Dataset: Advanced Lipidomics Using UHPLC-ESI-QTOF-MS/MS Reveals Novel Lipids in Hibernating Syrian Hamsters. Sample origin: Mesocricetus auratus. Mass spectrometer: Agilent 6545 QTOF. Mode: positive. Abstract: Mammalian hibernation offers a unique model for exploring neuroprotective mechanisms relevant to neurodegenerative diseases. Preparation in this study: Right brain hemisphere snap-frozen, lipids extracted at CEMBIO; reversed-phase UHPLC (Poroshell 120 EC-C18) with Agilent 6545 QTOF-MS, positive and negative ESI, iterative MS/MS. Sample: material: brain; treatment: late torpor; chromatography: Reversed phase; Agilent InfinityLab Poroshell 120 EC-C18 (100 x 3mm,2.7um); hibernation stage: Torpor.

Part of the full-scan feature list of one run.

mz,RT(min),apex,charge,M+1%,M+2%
1013.508,9.49,6.2e2,-,-,-
922.532,9.49,6.2e2,-,-,-
990.510,9.49,5.7e2,-,-,-
905.556,9.49,5.3e2,-,-,-
889.566,9.51,1.7e3,-,-,-
962.567,9.51,1.7e3,1,50,-
880.545,9.51,9.8e2,-,-,-
1256.330,9.51,6.1e2,2,150,-
1055.495,9.51,4.7e2,-,-,-
1528.127,9.53,8.8e2,1,85,49
886.548,9.53,8.4e2,-,-,-
1550.130,9.53,7.6e2,1,80,-
938.513,9.53,6.6e2,-,-,-
477.311,9.53,5.5e2,-,-,-
1044.567,9.53,4.8e2,-,-,-
757.621,9.54,1.6e3,1,54,-
918.669,9.54,1.4e3,-,-,-
178.125,9.54,8.4e2,-,-,-
950.546,9.54,4.9e2,-,-,-
970.515,9.56,3.1e3,1,60,-
856.505,9.56,9.8e2,-,-,-
775.547,9.56,8.4e2,-,-,-
1078.510,9.56,6.7e2,-,-,-
858.523,9.56,4.8e2,-,-,-
1011.518,9.56,4.5e2,-,-,-
826.606,9.58,1.4e3,1,47,-
789.563,9.58,6.4e2,-,-,-
465.388,9.58,4.9e2,-,-,-
834.523,9.59,1.9e3,1,55,-
701.409,9.59,1.7e3,1,46,-
753.566,9.59,1.1e3,-,-,-
759.522,9.59,9.9e2,-,-,-
919.672,9.59,6.8e2,-,-,-
479.404,9.59,4.8e2,-,-,-
904.520,9.61,7.0e2,-,-,-
805.624,9.61,5.4e2,-,-,-
607.393,9.61,5.2e2,-,-,-
728.550,9.61,4.4e2,-,-,-
1552.130,9.63,1.6e3,1,113,45
708.511,9.63,1.5e3,1,49,-
817.576,9.63,8.8e2,-,-,-
857.508,9.63,7.0e2,-,-,-
880.517,9.63,6.1e2,-,-,-
1597.096,9.63,4.7e2,-,-,-
1574.112,9.63,4.6e2,1,103,-
737.539,9.64,3.0e3,-,-,-
765.583,9.64,2.6e3,1,39,-
763.546,9.64,1.7e3,-,-,-
787.554,9.66,1.6e3,1,71,-
171.156,9.66,8.0e2,-,-,-
804.621,9.66,7.9e2,-,-,-
784.523,9.66,7.6e2,-,-,-
810.044,9.66,7.5e2,-,-,-
585.445,9.66,6.5e2,-,-,-
382.280,9.66,5.4e2,-,-,-
921.496,9.68,1.1e3,1,64,-
515.347,9.68,7.2e2,-,-,-
877.513,9.68,6.7e2,-,-,-
1016.518,9.68,6.6e2,1,73,-
958.512,9.68,5.6e2,-,-,-
457.410,9.68,5.2e2,-,-,-
864.625,9.68,4.6e2,-,-,-
974.508,9.68,4.5e2,-,-,-
878.506,9.69,2.3e3,1,51,-
1584.098,9.69,2.3e3,1,112,56
738.541,9.69,1.7e3,1,36,-
944.514,9.69,1.4e3,1,68,-
830.509,9.69,1.3e3,1,65,-
1106.468,9.69,8.1e2,-,-,-
383.270,9.69,6.6e2,-,-,-
1243.783,9.69,6.0e2,-,-,-
651.533,9.69,5.1e2,-,-,-
729.525,9.69,4.5e2,-,-,-
1024.465,9.71,2.3e3,1,58,-
746.613,9.71,1.8e3,1,60,-
817.561,9.71,1.5e3,-,-,-
570.545,9.71,1.0e3,-,-,-
1606.079,9.71,9.5e2,1,97,49
1650.044,9.71,7.9e2,1,93,-
1628.061,9.71,7.5e2,1,94,-
852.491,9.71,7.0e2,1,65,-
716.552,9.71,4.9e2,-,-,-
521.336,9.71,4.6e2,-,-,-
1003.497,9.71,4.6e2,-,-,-
457.321,9.73,3.5e3,1,28,-
437.352,9.73,2.1e3,-,-,-
804.666,9.73,1.8e3,1,47,-
924.581,9.73,1.6e3,1,53,-
823.646,9.73,1.4e3,1,38,-
876.511,9.73,1.3e3,-,-,-
934.509,9.73,1.3e3,1,46,-
427.388,9.73,7.8e2,-,-,-
926.786,9.73,6.0e2,-,-,-
485.440,9.73,5.7e2,-,-,-
355.368,9.73,4.7e2,-,-,-
559.376,9.73,4.4e2,-,-,-
741.598,9.74,1.2e3,1,55,-
894.476,9.74,9.0e2,1,56,-
727.582,9.74,7.0e2,-,-,-
942.486,9.74,5.6e2,-,-,-
1000.523,9.74,5.4e2,-,-,-
204.123,9.74,5.2e2,-,-,-
415.273,9.76,1.8e3,-,-,-
192.138,9.76,5.2e2,-,-,-
344.297,9.76,5.0e2,-,-,-
1510.082,9.76,4.6e2,1,98,-
890.582,9.78,9.2e2,-,-,-
732.594,9.78,7.9e2,-,-,-
586.453,9.78,6.4e2,-,-,-
806.637,9.78,6.0e2,-,-,-
471.323,9.78,5.8e2,-,-,-
211.144,9.78,4.8e2,-,-,-
950.597,9.79,2.6e3,1,51,23
1032.598,9.79,7.4e2,-,-,-
371.163,9.79,5.4e2,-,-,-
916.580,9.79,4.8e2,-,-,-
888.621,9.79,4.7e2,-,-,-
598.588,9.81,1.7e3,1,43,-
839.555,9.81,6.8e2,-,-,-
240.154,9.81,5.2e2,-,-,-
400.345,9.82,6.5e2,-,-,-
539.514,9.82,5.1e2,-,-,-
844.505,9.84,1.0e3,1,46,-
950.448,9.84,6.2e2,-,-,-
812.671,9.86,8.5e2,-,-,-
804.489,9.86,6.3e2,-,-,-
818.570,9.87,2.7e3,1,60,20
568.335,9.87,6.0e2,-,-,-
110.084,9.87,5.5e2,-,-,-
371.228,9.87,4.7e2,-,-,-
319.283,9.87,4.6e2,-,-,-
226.181,9.87,4.4e2,-,-,-
178.125,9.91,9.3e2,-,-,-
874.571,9.91,4.4e2,-,-,-
914.585,9.92,1.1e3,1,64,-
228.984,9.92,5.0e2,-,-,-
1020.526,9.92,5.0e2,-,-,-
689.524,9.92,5.0e2,-,-,-
252.123,9.92,4.7e2,-,-,-
700.564,9.92,4.4e2,-,-,-
202.962,9.94,6.1e2,-,-,-
258.181,9.94,6.1e2,-,-,-
374.326,9.94,4.7e2,-,-,-
780.595,9.96,1.4e3,1,53,-
772.525,9.96,1.1e3,-,-,-
758.614,9.96,1.0e3,1,44,-
794.507,9.96,5.3e2,-,-,-
352.974,9.96,4.9e2,-,-,-
726.543,9.97,2.2e3,1,51,25
740.604,9.97,7.3e2,-,-,-
172.097,9.97,5.3e2,-,-,-
385.179,9.97,4.8e2,-,-,-
357.147,9.99,6.0e2,-,-,-
190.125,9.99,5.3e2,-,-,-
539.397,10.01,1.1e3,-,-,-
166.086,10.01,4.8e2,-,-,-
537.535,10.02,1.6e3,-,-,-
364.342,10.02,6.4e2,-,-,-
210.196,10.04,7.5e2,-,-,-
228.195,10.04,5.0e2,-,-,-
521.336,10.04,4.4e2,-,-,-
858.598,10.04,4.4e2,-,-,-
870.519,10.06,9.9e2,-,-,-
202.180,10.06,6.4e2,-,-,-
149.100,10.06,5.6e2,-,-,-
242.977,10.06,5.0e2,-,-,-
976.465,10.07,8.9e2,-,-,-
538.538,10.07,5.9e2,-,-,-
370.386,10.07,5.2e2,-,-,-
682.633,10.07,4.8e2,-,-,-
551.631,10.09,1.6e3,1,31,-
100.113,10.09,7.4e2,-,-,-
325.228,10.11,9.6e2,-,-,-
206.912,10.11,5.0e2,-,-,-
226.988,10.11,4.5e2,-,-,-
208.133,10.12,7.6e2,-,-,-
830.505,10.12,7.4e2,-,-,-
871.522,10.12,6.3e2,-,-,-
133.086,10.12,5.8e2,-,-,-
586.461,10.12,4.6e2,-,-,-
553.369,10.14,1.0e3,-,-,-
684.203,10.14,7.2e2,-,-,-
977.468,10.14,7.2e2,-,-,-
534.442,10.16,1.7e3,1,42,-
135.044,10.16,6.2e2,-,-,-
685.203,10.16,6.1e2,-,-,-
760.526,10.16,5.8e2,-,-,-
782.507,10.16,4.6e2,-,-,-
186.994,10.16,4.4e2,-,-,-
738.543,10.17,2.6e3,1,37,16
777.648,10.17,1.4e3,1,45,-
894.668,10.17,1.3e3,1,47,-
1082.467,10.17,8.0e2,1,64,-
870.477,10.17,7.7e2,1,64,-
1512.097,10.17,7.7e2,1,96,-
773.623,10.17,6.7e2,-,-,-
400.349,10.17,6.0e2,-,-,-
932.471,10.17,5.4e2,-,-,-
585.445,10.17,4.5e2,-,-,-
818.638,10.19,3.5e3,1,50,16
1000.464,10.19,2.6e3,1,59,22
755.609,10.19,1.9e3,1,46,25
552.535,10.19,1.1e3,1,48,-
806.644,10.19,1.1e3,1,56,-
605.455,10.19,9.2e2,1,47,-
1580.061,10.19,8.6e2,1,80,-
534.524,10.19,7.6e2,-,-,-
471.322,10.19,6.8e2,-,-,-
870.667,10.19,6.1e2,-,-,-
976.523,10.19,6.1e2,-,-,-
628.536,10.19,5.9e2,-,-,-
465.331,10.19,5.4e2,-,-,-
457.320,10.21,3.0e3,1,36,12
854.506,10.21,2.5e3,1,42,-
1536.097,10.21,2.3e3,1,101,53
343.296,10.21,1.9e3,-,-,-
852.509,10.21,1.5e3,1,47,-
574.514,10.21,1.5e3,1,34,-
415.274,10.21,1.5e3,-,-,-
599.460,10.21,1.4e3,-,-,-
897.495,10.21,1.3e3,1,50,-
1558.080,10.21,1.0e3,1,86,56
798.541,10.21,8.9e2,1,46,-
627.533,10.21,8.0e2,-,-,-
1602.045,10.21,8.0e2,1,114,-
828.501,10.21,7.5e2,1,57,-
515.348,10.21,6.6e2,-,-,-
938.489,10.21,5.4e2,-,-,-
1008.510,10.21,5.2e2,-,-,-
979.497,10.21,5.0e2,-,-,-
1207.281,10.21,4.5e2,2,118,-
437.352,10.22,1.9e3,-,-,-
784.665,10.22,1.7e3,1,54,-
910.509,10.22,1.3e3,1,54,-
806.507,10.22,1.2e3,1,57,-
792.620,10.22,9.4e2,1,53,-
714.541,10.22,7.3e2,-,-,-
992.518,10.22,6.9e2,1,74,-
211.144,10.22,6.1e2,-,-,-
300.289,10.22,5.0e2,-,-,-
559.430,10.22,4.9e2,-,-,-
168.150,10.22,4.6e2,-,-,-
334.223,10.22,4.6e2,-,-,-
766.653,10.22,4.4e2,-,-,-
382.281,10.22,4.4e2,-,-,-
776.559,10.24,2.7e3,1,53,17
920.515,10.24,1.3e3,1,74,-
774.542,10.24,8.4e2,-,-,-
727.581,10.24,6.7e2,-,-,-
383.269,10.24,6.6e2,-,-,-
1085.445,10.24,5.5e2,-,-,-
521.336,10.24,4.7e2,-,-,-
890.638,10.26,2.3e3,1,61,28
934.602,10.26,2.2e3,1,59,25
934.511,10.26,6.2e2,-,-,-
908.585,10.26,4.6e2,-,-,-
984.827,10.26,4.6e2,-,-,-
792.670,10.27,2.4e3,1,52,20
1016.605,10.27,6.7e2,-,-,-
169.133,10.27,6.4e2,-,-,-
752.558,10.29,3.3e3,-,-,-
730.618,10.29,2.5e3,1,57,20
746.624,10.29,1.6e3,1,32,-
371.228,10.29,4.9e2,-,-,-
775.544,10.29,4.8e2,-,-,-
240.152,10.31,4.9e2,-,-,-
754.565,10.32,5.2e2,-,-,-
745.621,10.34,3.3e3,-,-,-
361.224,10.34,5.9e2,-,-,-
337.146,10.36,5.3e2,-,-,-
252.124,10.36,4.9e2,-,-,-
110.084,10.37,5.7e2,-,-,-
270.971,10.37,5.0e2,-,-,-
106.966,10.39,1.6e3,-,-,-
740.555,10.39,5.8e2,-,-,-
202.962,10.41,7.2e2,-,-,-
269.035,10.41,5.1e2,-,-,-
252.158,10.42,5.1e2,-,-,-
119.050,10.42,4.7e2,-,-,-
273.184,10.46,5.4e2,-,-,-
227.024,10.46,4.9e2,-,-,-
236.970,10.47,5.9e2,-,-,-
160.133,10.47,4.9e2,-,-,-
190.941,10.49,2.4e3,-,-,-
806.612,10.49,7.2e2,-,-,-
766.618,10.49,4.6e2,-,-,-
185.013,10.51,4.7e2,-,-,-
188.968,10.52,1.1e3,-,-,-
714.587,10.52,7.7e2,-,-,-
214.983,10.52,5.4e2,-,-,-
123.091,10.52,4.6e2,-,-,-
140.069,10.52,4.6e2,-,-,-
178.125,10.54,1.1e3,-,-,-
228.195,10.54,6.1e2,-,-,-
784.630,10.54,5.3e2,-,-,-
542.427,10.54,4.7e2,-,-,-
179.035,10.54,4.5e2,-,-,-
230.956,10.57,1.0e3,-,-,-
130.086,10.57,7.8e2,-,-,-
393.297,10.57,5.9e2,-,-,-
131.006,10.57,5.6e2,-,-,-
484.411,10.57,4.5e2,-,-,-
754.555,10.59,8.2e2,-,-,-
171.154,10.59,6.9e2,-,-,-
246.928,10.59,5.2e2,-,-,-
313.274,10.59,5.0e2,-,-,-
528.437,10.59,4.7e2,-,-,-
383.330,10.59,4.5e2,-,-,-
222.149,10.59,4.5e2,-,-,-
389.259,10.61,6.5e2,-,-,-
824.658,10.62,2.7e3,1,48,-
926.597,10.62,1.7e3,-,-,-
832.634,10.62,5.4e2,-,-,-
640.621,10.64,6.4e2,1,45,-
132.102,10.64,5.6e2,-,-,-
764.597,10.64,4.5e2,-,-,-
607.566,10.66,5.2e2,-,-,-
240.153,10.66,4.8e2,-,-,-
358.207,10.66,4.7e2,-,-,-
828.692,10.67,1.7e3,-,-,-
927.600,10.67,9.3e2,1,38,-
850.674,10.67,8.7e2,1,43,-
1008.599,10.67,5.5e2,-,-,-
826.665,10.67,5.5e2,-,-,-
952.611,10.67,4.8e2,1,74,-
228.983,10.69,6.4e2,-,-,-
726.543,10.69,5.7e2,-,-,-
742.617,10.69,5.4e2,1,59,-
321.228,10.69,4.5e2,-,-,-
129.109,10.71,7.3e2,-,-,-
829.694,10.72,8.4e2,1,41,-
241.040,10.72,5.9e2,-,-,-
626.659,10.72,5.2e2,-,-,-
636.603,10.74,1.1e3,1,46,-
166.086,10.74,5.1e2,-,-,-
170.998,10.76,7.3e2,-,-,-
264.964,10.76,4.8e2,-,-,-
744.588,10.77,2.9e3,1,48,-
578.548,10.77,5.3e2,-,-,-
186.912,10.77,4.5e2,-,-,-
797.585,10.79,5.9e2,-,-,-
232.930,10.79,5.1e2,-,-,-
833.654,10.79,4.5e2,-,-,-
796.522,10.81,2.8e3,-,-,-
164.923,10.81,9.7e2,-,-,-
148.954,10.81,9.0e2,-,-,-
838.512,10.81,5.4e2,-,-,-
181.169,10.81,4.9e2,-,-,-
170.117,10.81,4.6e2,-,-,-
878.526,10.84,7.9e2,1,50,-
984.469,10.84,5.4e2,-,-,-
676.527,10.86,1.6e3,1,38,-
797.525,10.86,1.2e3,-,-,-
103.955,10.86,6.0e2,-,-,-
206.913,10.87,7.3e2,-,-,-
198.993,10.89,1.2e3,-,-,-
742.572,10.89,7.2e2,1,61,-
345.232,10.92,6.0e2,-,-,-
222.149,10.94,4.4e2,-,-,-
902.525,10.96,1.8e3,1,60,-
1008.470,10.97,1.4e3,1,56,-
815.635,10.97,9.6e2,1,76,-
928.519,10.97,7.8e2,1,47,-
878.482,10.97,5.8e2,-,-,-
860.519,10.97,5.5e2,-,-,-
905.501,10.97,5.4e2,1,67,-
415.276,10.97,5.3e2,-,-,-
1000.522,10.97,4.9e2,-,-,-
144.102,10.97,4.6e2,-,-,-
834.611,10.99,3.0e3,1,63,-
862.512,10.99,1.1e3,1,47,-
807.573,10.99,7.7e2,-,-,-
694.656,10.99,5.0e2,-,-,-
814.520,10.99,4.6e2,-,-,-
918.514,10.99,4.6e2,-,-,-
1090.472,11.01,4.9e2,-,-,-
455.348,11.01,4.5e2,-,-,-
814.676,11.02,1.7e3,1,52,25
796.665,11.02,1.3e3,1,70,-
938.597,11.02,7.6e2,1,61,-
213.158,11.02,5.3e2,-,-,-
313.274,11.02,5.0e2,-,-,-
806.570,11.04,1.1e3,-,-,-
126.127,11.04,4.9e2,-,-,-
115.088,11.04,4.6e2,-,-,-
870.670,11.04,4.5e2,-,-,-
138.055,11.04,4.4e2,-,-,-
894.667,11.04,4.4e2,-,-,-
609.610,11.06,6.6e2,-,-,-
679.470,11.06,6.3e2,-,-,-
616.464,11.06,5.5e2,-,-,-
132.138,11.06,5.3e2,-,-,-
770.604,11.07,3.3e3,1,48,-
324.229,11.07,4.9e2,-,-,-
542.426,11.07,4.4e2,-,-,-
663.494,11.09,3.3e3,1,51,15
1187.351,11.09,2.9e3,1,116,89
699.566,11.09,2.9e3,-,-,-
808.663,11.09,9.3e2,-,-,-
228.984,11.09,5.5e2,-,-,-
